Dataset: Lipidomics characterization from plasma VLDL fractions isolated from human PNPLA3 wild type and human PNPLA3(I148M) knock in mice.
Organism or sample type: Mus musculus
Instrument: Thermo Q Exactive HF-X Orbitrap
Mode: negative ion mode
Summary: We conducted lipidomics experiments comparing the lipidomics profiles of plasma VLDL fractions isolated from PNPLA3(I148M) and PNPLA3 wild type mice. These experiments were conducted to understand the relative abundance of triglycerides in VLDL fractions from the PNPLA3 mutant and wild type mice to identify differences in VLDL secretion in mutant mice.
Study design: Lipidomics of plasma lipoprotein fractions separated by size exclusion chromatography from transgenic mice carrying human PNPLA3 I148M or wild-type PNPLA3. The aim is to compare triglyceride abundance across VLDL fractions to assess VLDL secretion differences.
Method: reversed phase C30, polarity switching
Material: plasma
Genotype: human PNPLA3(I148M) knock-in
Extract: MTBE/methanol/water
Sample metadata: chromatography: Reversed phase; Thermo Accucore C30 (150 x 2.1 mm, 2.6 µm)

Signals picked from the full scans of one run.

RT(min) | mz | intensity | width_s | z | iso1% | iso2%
17.45 | 317.9657 | 9.3e4 | 35 | - | - | -
17.47 | 218.0782 | 9.7e4 | 66 | - | - | -
17.47 | 245.9891 | 8.0e4 | 21 | - | - | -
17.47 | 348.8596 | 6.9e4 | 12 | - | - | -
17.47 | 247.9834 | 6.1e4 | 5 | - | - | -
17.48 | 840.9463 | 9.7e4 | 37 | - | - | -
17.48 | 349.8759 | 6.4e4 | 5 | - | - | -
17.48 | 425.4006 | 5.8e4 | 7 | - | - | -
17.49 | 762.6028 | 9.2e4 | 30 | - | - | -
17.49 | 496.4828 | 6.3e4 | 6 | - | - | -
17.51 | 224.9789 | 1.4e5 | 24 | - | - | -
17.51 | 312.9113 | 1.1e5 | 14 | - | - | -
17.52 | 358.8994 | 1.5e5 | 17 | - | - | -
17.52 | 396.8917 | 9.5e4 | 92 | - | - | -
17.52 | 232.9320 | 9.5e4 | 27 | - | - | -
17.52 | 285.9675 | 6.9e4 | 9 | - | - | -
17.52 | 616.8714 | 5.8e4 | 5 | - | - | -
17.54 | 367.9071 | 7.2e4 | 8 | - | - | -
17.54 | 550.9457 | 6.9e4 | 4 | - | - | -
17.54 | 793.6317 | 6.2e4 | 6 | - | - | -
17.55 | 482.9580 | 9.4e4 | 27 | - | - | -
17.55 | 372.1273 | 7.9e4 | 17 | - | - | -
17.55 | 315.1034 | 7.7e4 | 6 | - | - | -
17.55 | 288.9365 | 7.4e4 | 4 | - | - | -
17.55 | 920.9518 | 7.0e4 | 13 | - | - | -
17.55 | 231.0481 | 6.7e4 | 4 | - | - | -
17.57 | 212.9107 | 2.0e5 | 5 | - | - | -
17.57 | 554.8741 | 9.7e4 | 40 | - | - | -
17.57 | 208.0727 | 8.2e4 | 32 | - | - | -
17.57 | 292.0905 | 7.2e4 | 9 | - | - | -
17.58 | 455.4116 | 7.5e4 | 12 | - | - | -
17.60 | 481.4636 | 2.2e5 | 134 | - | - | -
17.60 | 701.5853 | 7.7e4 | 6 | - | - | -
17.61 | 259.9361 | 8.2e4 | 16 | - | - | -
17.61 | 457.1671 | 5.9e4 | 4 | - | - | -
17.63 | 983.8409 | 8.8e4 | 7 | - | - | -
17.63 | 425.4011 | 5.8e4 | 6 | - | - | -
17.63 | 535.9350 | 5.6e4 | 8 | - | - | -
17.64 | 568.8932 | 1.0e5 | 124 | - | - | -
17.64 | 984.8430 | 9.3e4 | 6 | - | - | -
17.64 | 468.4511 | 8.6e4 | 19 | - | - | -
17.64 | 467.9489 | 6.1e4 | 11 | - | - | -
17.64 | 652.8290 | 5.9e4 | 11 | - | - | -
17.66 | 634.8812 | 5.2e4 | 9 | - | - | -
17.66 | 212.9877 | 5.0e4 | 4 | - | - | -
17.69 | 301.1155 | 1.0e5 | 91 | - | - | -
17.69 | 262.9897 | 8.6e4 | 21 | - | - | -
17.69 | 590.8983 | 6.4e4 | 13 | - | - | -
17.70 | 249.0099 | 1.5e5 | 11 | - | - | -
17.70 | 762.6037 | 7.9e4 | 11 | - | - | -
17.70 | 772.9587 | 6.6e4 | 15 | - | - | -
17.72 | 238.0079 | 9.2e4 | 35 | - | - | -
17.72 | 278.1111 | 8.5e4 | 5 | - | - | -
17.72 | 247.7945 | 7.8e4 | 14 | - | - | -
17.72 | 344.0911 | 7.2e4 | 4 | - | - | -
17.72 | 793.6284 | 7.0e4 | 6 | - | - | -
17.72 | 250.1606 | 6.9e4 | 14 | - | - | -
17.73 | 656.8231 | 1.1e5 | 103 | - | - | -
17.73 | 262.1237 | 8.1e4 | 5 | - | - | -
17.74 | 306.9196 | 9.4e4 | 18 | - | - | -
17.74 | 225.8971 | 7.7e4 | 39 | - | - | -
17.74 | 439.8895 | 6.1e4 | 10 | - | - | -
17.74 | 244.1067 | 5.5e4 | 10 | - | - | -
17.76 | 484.9553 | 7.9e4 | 6 | - | - | -
17.76 | 458.8946 | 5.9e4 | 8 | - | - | -
17.77 | 551.5415 | 8.4e4 | 24 | - | - | -
17.77 | 552.9427 | 7.3e4 | 5 | - | - | -
17.77 | 758.9427 | 6.5e4 | 6 | - | - | -
17.79 | 560.8769 | 2.0e5 | 5 | - | - | -
17.79 | 280.0902 | 1.5e5 | 119 | - | - | -
17.79 | 814.6021 | 1.2e5 | 56 | - | - | -
17.79 | 325.1846 | 1.1e5 | 70 | - | - | -
17.79 | 273.1207 | 1.0e5 | 6 | - | - | -
17.79 | 731.6233 | 9.1e4 | 31 | - | - | -
17.79 | 331.1131 | 8.3e4 | 10 | - | - | -
17.79 | 301.5245 | 7.0e4 | 20 | - | - | -
17.82 | 427.9719 | 8.5e4 | 22 | - | - | -
17.83 | 358.8994 | 1.1e5 | 6 | - | - | -
17.83 | 610.8433 | 7.8e4 | 9 | - | - | -
17.83 | 236.1058 | 5.1e4 | 8 | - | - | -
17.83 | 228.9640 | 5.1e4 | 7 | - | - | -
17.85 | 500.9070 | 6.9e4 | 5 | - | - | -
17.85 | 292.0904 | 6.2e4 | 5 | - | - | -
17.86 | 399.9601 | 1.0e5 | 9 | - | - | -
17.86 | 266.9105 | 7.0e4 | 17 | - | - | -
17.88 | 260.9161 | 8.5e4 | 11 | - | - | -
17.88 | 793.6300 | 6.4e4 | 10 | - | - | -
17.89 | 582.8822 | 8.8e4 | 24 | - | - | -
17.91 | 510.4975 | 8.7e4 | 45 | - | - | -
17.91 | 538.9265 | 7.8e4 | 19 | - | - | -
17.91 | 262.1237 | 6.1e4 | 11 | - | - | -
17.91 | 219.0984 | 5.8e4 | 10 | - | - | -
17.92 | 224.9776 | 1.4e5 | 35 | - | - | -
17.92 | 701.5854 | 1.0e5 | 20 | - | - | -
17.92 | 372.1272 | 8.5e4 | 33 | - | - | -
17.92 | 582.9090 | 7.8e4 | 48 | - | - | -
17.92 | 288.9364 | 6.1e4 | 18 | - | - | -
17.93 | 624.8590 | 8.5e4 | 13 | - | - | -
17.93 | 1079.8608 | 8.2e4 | 4 | - | - | -
17.93 | 595.5684 | 7.2e4 | 5 | - | - | -
17.93 | 349.8754 | 6.7e4 | 10 | - | - | -
17.93 | 249.2202 | 6.1e4 | 13 | - | - | -
17.95 | 991.9039 | 8.0e4 | 4 | - | - | -
17.96 | 329.1585 | 9.5e4 | 69 | - | - | -
17.96 | 315.0820 | 7.6e4 | 5 | - | - | -
17.99 | 232.9320 | 8.8e4 | 5 | - | - | -
17.99 | 743.5960 | 7.2e4 | 6 | - | - | -
17.99 | 439.8892 | 7.0e4 | 11 | - | - | -
17.99 | 203.0601 | 5.3e4 | 11 | - | - | -
18.01 | 249.0149 | 8.4e4 | 7 | - | - | -
18.01 | 386.1300 | 6.4e4 | 18 | - | - | -
18.02 | 798.6074 | 1.2e5 | 21 | - | - | -
18.02 | 840.9458 | 1.0e5 | 21 | - | - | -
18.02 | 414.1250 | 8.8e4 | 18 | - | - | -
18.02 | 540.5092 | 6.0e4 | 13 | - | - | -
18.02 | 397.3692 | 6.0e4 | 7 | - | - | -
18.02 | 414.9852 | 5.7e4 | 8 | - | - | -
18.04 | 471.9429 | 6.1e4 | 8 | - | - | -
18.05 | 560.8763 | 1.6e5 | 12 | - | - | -
18.05 | 358.8994 | 6.0e4 | 11 | - | - | -
18.07 | 203.0206 | 1.0e5 | 43 | - | - | -
18.07 | 396.8916 | 9.9e4 | 41 | - | - | -
18.07 | 241.0947 | 4.9e4 | 9 | - | - | -
18.08 | 249.0101 | 9.9e4 | 10 | - | - | -
18.08 | 249.1182 | 9.4e4 | 76 | - | - | -
18.10 | 652.8290 | 7.9e4 | 11 | - | - | -
18.11 | 514.8939 | 1.2e5 | 47 | - | - | -
18.11 | 425.4005 | 8.8e4 | 22 | - | - | -
18.11 | 342.0539 | 8.0e4 | 8 | - | - | -
18.13 | 264.9345 | 1.0e5 | 29 | - | - | -
18.13 | 525.4906 | 9.9e4 | 70 | - | - | -
18.13 | 248.8267 | 9.2e4 | 12 | - | - | -
18.13 | 500.4393 | 8.1e4 | 7 | - | - | -
18.13 | 482.9576 | 7.7e4 | 17 | - | - | -
18.13 | 793.6298 | 7.6e4 | 6 | - | - | -
18.13 | 245.9891 | 7.3e4 | 18 | - | - | -
18.14 | 292.0904 | 7.1e4 | 7 | - | - | -
18.17 | 208.0494 | 6.0e4 | 6 | - | - | -
18.17 | 427.1565 | 5.9e4 | 10 | - | - | -
18.18 | 550.9451 | 9.9e4 | 16 | - | - | -
18.18 | 690.9554 | 9.4e4 | 11 | - | - | -
18.18 | 358.0867 | 8.4e4 | 44 | - | - | -
18.18 | 238.0079 | 7.7e4 | 50 | - | - | -
18.18 | 260.9162 | 7.2e4 | 9 | - | - | -
18.18 | 552.9424 | 5.7e4 | 21 | - | - | -
18.20 | 247.7945 | 7.1e4 | 23 | - | - | -
18.21 | 496.4828 | 9.2e4 | 56 | - | - | -
18.21 | 399.9601 | 7.9e4 | 12 | - | - | -
18.21 | 304.9145 | 6.3e4 | 10 | - | - | -
18.23 | 457.1668 | 7.4e4 | 7 | - | - | -
18.23 | 743.5950 | 5.8e4 | 11 | - | - | -
18.24 | 484.9552 | 7.7e4 | 22 | - | - | -
18.24 | 624.8589 | 6.5e4 | 8 | - | - | -
18.24 | 713.6213 | 6.0e4 | 13 | - | - | -
18.24 | 345.9827 | 5.0e4 | 6 | - | - | -
18.26 | 731.6225 | 7.2e4 | 5 | - | - | -
18.27 | 498.7851 | 2.1e5 | 4 | - | - | -
18.27 | 550.8804 | 7.8e4 | 37 | - | - | -
18.27 | 411.3852 | 7.6e4 | 6 | - | - | -
18.27 | 582.8822 | 6.3e4 | 16 | - | - | -
18.27 | 920.9530 | 6.3e4 | 9 | - | - | -
18.29 | 225.8971 | 8.4e4 | 10 | - | - | -
18.29 | 736.5858 | 7.6e4 | 9 | - | - | -
18.29 | 262.9898 | 6.2e4 | 7 | - | - | -
18.30 | 553.5222 | 8.4e4 | 14 | - | - | -
18.30 | 719.5872 | 8.2e4 | 8 | - | - | -
18.32 | 386.1301 | 8.9e4 | 15 | - | - | -
18.32 | 524.5138 | 7.9e4 | 18 | - | - | -
18.32 | 250.9646 | 7.5e4 | 4 | - | - | -
18.32 | 455.4110 | 6.5e4 | 12 | - | - | -
18.32 | 301.5268 | 5.6e4 | 11 | - | - | -
18.33 | 500.4391 | 6.8e4 | 7 | - | - | -
18.33 | 375.1642 | 5.4e4 | 5 | - | - | -
18.35 | 793.6299 | 7.9e4 | 11 | - | - | -
18.36 | 224.9805 | 1.4e5 | 15 | - | - | -
18.36 | 556.5014 | 7.9e4 | 32 | - | - | -
18.39 | 248.9496 | 1.8e5 | 15 | - | - | -
18.39 | 229.9159 | 6.2e4 | 9 | - | - | -
18.40 | 248.9374 | 1.2e5 | 7 | - | - | -
18.42 | 224.9770 | 1.4e5 | 21 | - | - | -
18.42 | 624.8596 | 8.5e4 | 11 | - | - | -
18.42 | 212.9877 | 6.4e4 | 18 | - | - | -
18.43 | 550.8805 | 8.8e4 | 21 | - | - | -
18.43 | 513.4520 | 8.7e4 | 22 | - | - | -
18.43 | 652.8290 | 7.0e4 | 18 | - | - | -
18.43 | 457.1674 | 7.0e4 | 17 | - | - | -
18.43 | 485.4199 | 5.4e4 | 5 | - | - | -
18.45 | 1079.8586 | 1.5e5 | 7 | 1 | 66 | -
18.45 | 304.9145 | 8.5e4 | 8 | - | - | -
18.46 | 1001.8434 | 1.2e5 | 6 | - | - | -
18.46 | 232.9319 | 1.1e5 | 25 | - | - | -
18.46 | 414.1249 | 9.2e4 | 30 | - | - | -
18.46 | 472.9363 | 8.3e4 | 9 | - | - | -
18.46 | 713.6206 | 7.6e4 | 8 | - | - | -
18.46 | 610.8426 | 6.4e4 | 13 | - | - | -
18.46 | 314.1093 | 5.9e4 | 10 | - | - | -
18.46 | 522.9103 | 5.8e4 | 9 | - | - | -
18.48 | 991.9036 | 1.3e5 | 7 | - | - | -
18.48 | 317.0968 | 1.2e5 | 194 | - | - | -
18.48 | 278.1111 | 9.2e4 | 36 | - | - | -
18.48 | 208.0726 | 8.2e4 | 38 | - | - | -
18.48 | 262.1237 | 7.2e4 | 18 | - | - | -
18.49 | 285.9093 | 8.9e4 | 61 | - | - | -
18.49 | 372.1273 | 7.6e4 | 15 | - | - | -
18.49 | 758.9430 | 6.3e4 | 12 | - | - | -
18.51 | 230.0977 | 8.8e4 | 117 | - | - | -
18.51 | 390.8715 | 8.0e4 | 5 | - | - | -
18.51 | 264.9345 | 7.8e4 | 20 | - | - | -
18.52 | 539.5053 | 1.8e5 | 68 | - | - | -
18.52 | 248.8263 | 8.1e4 | 10 | - | - | -
18.54 | 428.1013 | 8.1e4 | 11 | - | - | -
18.54 | 229.9375 | 7.6e4 | 6 | - | - | -
18.54 | 521.9146 | 6.8e4 | 5 | - | - | -
18.54 | 439.8892 | 6.3e4 | 16 | - | - | -
18.55 | 467.9483 | 6.2e4 | 5 | - | - | -
18.56 | 231.1102 | 1.1e5 | 110 | - | - | -
18.56 | 250.9643 | 7.8e4 | 11 | - | - | -
18.58 | 510.4978 | 9.4e4 | 71 | - | - | -
18.58 | 294.1794 | 8.2e4 | 11 | - | - | -
18.58 | 247.7947 | 7.1e4 | 11 | - | - | -
18.58 | 793.6300 | 7.1e4 | 35 | - | - | -
18.58 | 411.3849 | 6.7e4 | 13 | - | - | -
18.59 | 701.5852 | 1.0e5 | 33 | - | - | -
18.59 | 579.5728 | 8.6e4 | 10 | - | - | -
18.59 | 540.8580 | 8.5e4 | 72 | - | - | -
18.59 | 541.4842 | 7.5e4 | 14 | - | - | -
18.59 | 257.1258 | 6.3e4 | 19 | - | - | -
18.61 | 709.6474 | 9.5e4 | 108 | - | - | -
18.61 | 342.0535 | 7.1e4 | 11 | - | - | -
18.61 | 253.0894 | 6.7e4 | 13 | - | - | -
18.62 | 225.8971 | 1.1e5 | 29 | - | - | -
18.62 | 719.5873 | 8.5e4 | 13 | - | - | -
18.62 | 553.5223 | 7.5e4 | 12 | - | - | -
18.62 | 239.9029 | 7.5e4 | 9 | - | - | -
18.64 | 249.2140 | 8.7e4 | 19 | - | - | -
18.64 | 367.9070 | 6.6e4 | 8 | - | - | -
18.64 | 304.1268 | 6.1e4 | 14 | - | - | -
18.64 | 301.5253 | 6.0e4 | 13 | - | - | -
18.64 | 208.0494 | 5.9e4 | 13 | - | - | -
18.65 | 202.9180 | 1.2e5 | 33 | - | - | -
18.65 | 538.9267 | 9.5e4 | 72 | - | - | -
18.65 | 425.4006 | 9.2e4 | 41 | - | - | -
18.65 | 482.4668 | 5.9e4 | 9 | - | - | -
18.67 | 356.9015 | 1.9e5 | 20 | - | - | -
18.67 | 560.8768 | 1.3e5 | 6 | - | - | -
18.67 | 350.8679 | 9.9e4 | 8 | - | - | -
18.67 | 317.9657 | 8.3e4 | 32 | - | - | -
18.67 | 737.5819 | 7.1e4 | 9 | - | - | -
18.67 | 540.9245 | 7.1e4 | 11 | - | - | -
18.67 | 349.8753 | 5.8e4 | 6 | - | - | -
18.68 | 427.1564 | 5.7e4 | 18 | - | - | -
18.70 | 352.8544 | 1.0e5 | 9 | - | - | -
18.70 | 584.5336 | 9.2e4 | 9 | - | - | -
18.71 | 838.9489 | 1.3e5 | 28 | - | - | -
18.71 | 287.0697 | 1.1e5 | 107 | - | - | -
18.71 | 485.4207 | 7.3e4 | 14 | - | - | -
18.71 | 228.9819 | 6.6e4 | 21 | - | - | -
18.74 | 552.9428 | 9.8e4 | 11 | - | - | -
18.74 | 455.4115 | 6.7e4 | 14 | - | - | -
18.76 | 514.8941 | 1.0e5 | 69 | - | - | -
18.76 | 540.8586 | 6.3e4 | 11 | - | - | -
18.77 | 495.4792 | 2.2e5 | 88 | - | - | -
18.77 | 690.9555 | 1.1e5 | 33 | - | - | -
18.77 | 241.0946 | 7.9e4 | 7 | - | - | -
18.77 | 285.9677 | 7.9e4 | 11 | - | - | -
18.77 | 568.5405 | 6.3e4 | 7 | - | - | -
18.78 | 736.5867 | 8.4e4 | 5 | - | - | -
18.80 | 524.5135 | 8.8e4 | 40 | - | - | -
18.80 | 582.9091 | 7.3e4 | 22 | - | - | -
18.81 | 482.9580 | 9.8e4 | 28 | - | - | -
18.81 | 386.1300 | 9.0e4 | 22 | - | - | -
18.81 | 920.9521 | 8.0e4 | 23 | - | - | -
18.84 | 232.9320 | 1.3e5 | 4 | - | - | -
18.84 | 212.9107 | 6.3e4 | 16 | - | - | -
18.84 | 208.0494 | 5.7e4 | 7 | - | - | -
18.86 | 238.9320 | 9.3e4 | 65 | - | - | -
18.86 | 372.1270 | 8.5e4 | 30 | - | - | -
18.86 | 390.8708 | 7.4e4 | 4 | - | - | -
18.87 | 331.1130 | 7.1e4 | 9 | - | - | -
18.87 | 311.0479 | 6.2e4 | 8 | - | - | -
18.89 | 396.8916 | 1.0e5 | 39 | - | - | -
18.89 | 208.0726 | 9.0e4 | 11 | - | - | -
18.89 | 623.5998 | 8.6e4 | 11 | - | - | -
18.89 | 569.5149 | 6.4e4 | 7 | - | - | -
18.90 | 731.6232 | 8.3e4 | 51 | - | - | -
18.90 | 292.0906 | 7.4e4 | 32 | - | - | -
18.90 | 579.5726 | 6.0e4 | 6 | - | - | -
18.92 | 266.9105 | 1.1e5 | 9 | - | - | -
18.92 | 253.0892 | 8.1e4 | 17 | - | - | -
18.92 | 550.9452 | 7.9e4 | 11 | - | - | -
18.92 | 553.5025 | 7.4e4 | 6 | - | - | -
18.92 | 656.8860 | 6.1e4 | 15 | - | - | -
18.93 | 259.9360 | 7.4e4 | 7 | - | - | -
18.93 | 455.4112 | 7.4e4 | 7 | - | - | -
18.93 | 466.9445 | 6.0e4 | 5 | - | - | -
18.95 | 224.9789 | 1.5e5 | 19 | - | - | -
18.95 | 248.7298 | 1.2e5 | 27 | - | - | -
18.95 | 840.9458 | 1.1e5 | 16 | - | - | -
18.95 | 262.1237 | 9.1e4 | 35 | - | - | -
18.95 | 349.8757 | 7.0e4 | 13 | - | - | -
18.96 | 355.0874 | 9.9e4 | 156 | - | - | -
18.96 | 513.4522 | 9.7e4 | 15 | - | - | -
18.98 | 538.5297 | 6.9e4 | 16 | - | - | -
18.99 | 203.0206 | 7.0e4 | 19 | - | - | -
18.99 | 540.5092 | 6.5e4 | 12 | - | - | -
18.99 | 342.0534 | 5.8e4 | 15 | - | - | -
18.99 | 472.9363 | 4.9e4 | 9 | - | - | -
19.00 | 301.5255 | 7.3e4 | 14 | - | - | -
19.00 | 442.8951 | 6.9e4 | 27 | - | - | -
19.02 | 352.8544 | 1.8e5 | 4 | - | - | -
19.02 | 540.8581 | 1.0e5 | 51 | - | - | -
19.02 | 225.8971 | 9.9e4 | 65 | - | - | -
19.02 | 367.9074 | 9.1e4 | 23 | - | - | -
19.02 | 743.5961 | 8.6e4 | 17 | - | - | -
19.02 | 920.9517 | 8.2e4 | 9 | - | - | -
19.02 | 439.8892 | 7.6e4 | 16 | - | - | -
19.02 | 241.0946 | 7.4e4 | 22 | - | - | -
19.02 | 763.6046 | 6.8e4 | 9 | - | - | -
19.03 | 719.5872 | 8.9e4 | 32 | - | - | -
19.03 | 399.9605 | 7.7e4 | 27 | - | - | -
19.05 | 458.8947 | 7.7e4 | 12 | - | - | -
19.05 | 411.3849 | 5.8e4 | 9 | - | - | -
19.05 | 228.9816 | 5.2e4 | 5 | - | - | -
19.05 | 399.1503 | 4.9e4 | 4 | - | - | -
19.06 | 356.9012 | 9.4e4 | 6 | - | - | -
19.06 | 262.9898 | 9.0e4 | 16 | - | - | -
19.06 | 285.9676 | 8.1e4 | 15 | - | - | -
19.06 | 207.9310 | 7.2e4 | 15 | - | - | -
19.06 | 315.1426 | 5.3e4 | 7 | - | - | -
19.08 | 375.1641 | 9.5e4 | 15 | - | - | -
19.08 | 602.8538 | 5.6e4 | 4 | - | - | -
19.11 | 323.0364 | 8.8e4 | 9 | - | - | -
19.11 | 386.1300 | 8.1e4 | 24 | - | - | -
19.11 | 273.1207 | 7.4e4 | 32 | - | - | -
19.11 | 550.9456 | 6.7e4 | 14 | - | - | -
19.11 | 204.9700 | 6.1e4 | 21 | - | - | -
19.11 | 238.0079 | 6.0e4 | 8 | - | - | -
19.14 | 250.9644 | 8.6e4 | 15 | - | - | -
19.14 | 536.8640 | 8.0e4 | 26 | - | - | -
19.14 | 550.8808 | 7.8e4 | 13 | - | - | -
19.14 | 457.1672 | 7.3e4 | 11 | - | - | -
19.15 | 485.4207 | 8.8e4 | 16 | - | - | -
19.15 | 427.1565 | 8.2e4 | 9 | - | - | -
19.15 | 484.9554 | 8.2e4 | 34 | - | - | -
19.15 | 250.1604 | 8.0e4 | 17 | - | - | -
19.15 | 244.1068 | 7.4e4 | 20 | - | - | -
19.15 | 514.9222 | 5.4e4 | 6 | - | - | -
19.15 | 229.1090 | 5.1e4 | 8 | - | - | -
19.17 | 568.5404 | 7.3e4 | 15 | - | - | -
19.17 | 496.4827 | 6.9e4 | 10 | - | - | -
19.17 | 772.9583 | 6.6e4 | 9 | - | - | -
19.18 | 624.8598 | 8.2e4 | 26 | - | - | -
19.18 | 593.5892 | 8.1e4 | 10 | - | - | -
19.18 | 439.8893 | 7.7e4 | 18 | - | - | -
19.18 | 428.9636 | 6.6e4 | 8 | - | - | -
19.18 | 552.9420 | 6.2e4 | 18 | - | - | -
19.20 | 798.6070 | 1.1e5 | 52 | - | - | -
19.20 | 219.0985 | 1.1e5 | 7 | - | - | -
19.20 | 482.9579 | 1.0e5 | 41 | - | - | -
19.20 | 313.0470 | 8.0e4 | 5 | - | - | -
19.20 | 500.9067 | 7.0e4 | 9 | - | - | -
19.20 | 253.0893 | 5.7e4 | 7 | - | - | -
19.21 | 362.9417 | 1.0e5 | 25 | - | - | -
19.21 | 581.5537 | 6.2e4 | 16 | - | - | -
19.22 | 264.9345 | 9.1e4 | 38 | - | - | -
19.22 | 763.6045 | 8.2e4 | 11 | - | - | -
19.22 | 656.8865 | 7.4e4 | 11 | - | - | -
19.22 | 737.5826 | 6.2e4 | 11 | - | - | -
19.22 | 221.1540 | 6.0e4 | 9 | - | - | -
19.24 | 245.9891 | 7.2e4 | 11 | - | - | -
19.25 | 756.9457 | 9.7e4 | 85 | - | - | -
19.25 | 411.3852 | 6.9e4 | 13 | - | - | -
19.25 | 421.9426 | 6.4e4 | 17 | - | - | -
19.27 | 273.1206 | 8.5e4 | 11 | - | - | -
19.28 | 362.8761 | 1.5e5 | 90 | - | - | -
19.28 | 249.1166 | 7.9e4 | 11 | - | - | -
19.28 | 652.8287 | 6.0e4 | 11 | - | - | -
19.30 | 567.5368 | 1.6e5 | 49 | - | - | -
19.30 | 709.6479 | 9.8e4 | 17 | - | - | -
19.31 | 553.5222 | 9.0e4 | 59 | - | - | -
19.31 | 593.5887 | 8.4e4 | 7 | - | - | -
19.31 | 623.5995 | 7.8e4 | 34 | - | - | -
19.31 | 758.9430 | 6.8e4 | 25 | - | - | -
19.33 | 248.9494 | 2.2e5 | 9 | - | - | -
19.33 | 467.9486 | 9.0e4 | 44 | - | - | -
19.33 | 328.9043 | 5.2e4 | 9 | - | - | -
19.33 | 246.9776 | 5.0e4 | 7 | - | - | -
19.34 | 457.1668 | 5.6e4 | 6 | - | - | -
19.36 | 230.0415 | 9.3e4 | 210 | - | - | -
19.36 | 568.8930 | 7.2e4 | 7 | - | - | -
19.36 | 397.3692 | 6.5e4 | 12 | - | - | -
19.39 | 523.5101 | 2.1e5 | 99 | - | - | -
19.39 | 427.1566 | 7.9e4 | 9 | - | - | -
19.39 | 241.0947 | 7.6e4 | 8 | - | - | -
19.39 | 468.8976 | 5.3e4 | 8 | - | - | -
19.40 | 390.8709 | 7.7e4 | 12 | - | - | -
19.40 | 743.5959 | 7.1e4 | 12 | - | - | -
19.40 | 236.1057 | 7.0e4 | 5 | - | - | -
19.40 | 239.9029 | 6.2e4 | 10 | - | - | -
19.41 | 344.0912 | 7.4e4 | 45 | - | - | -
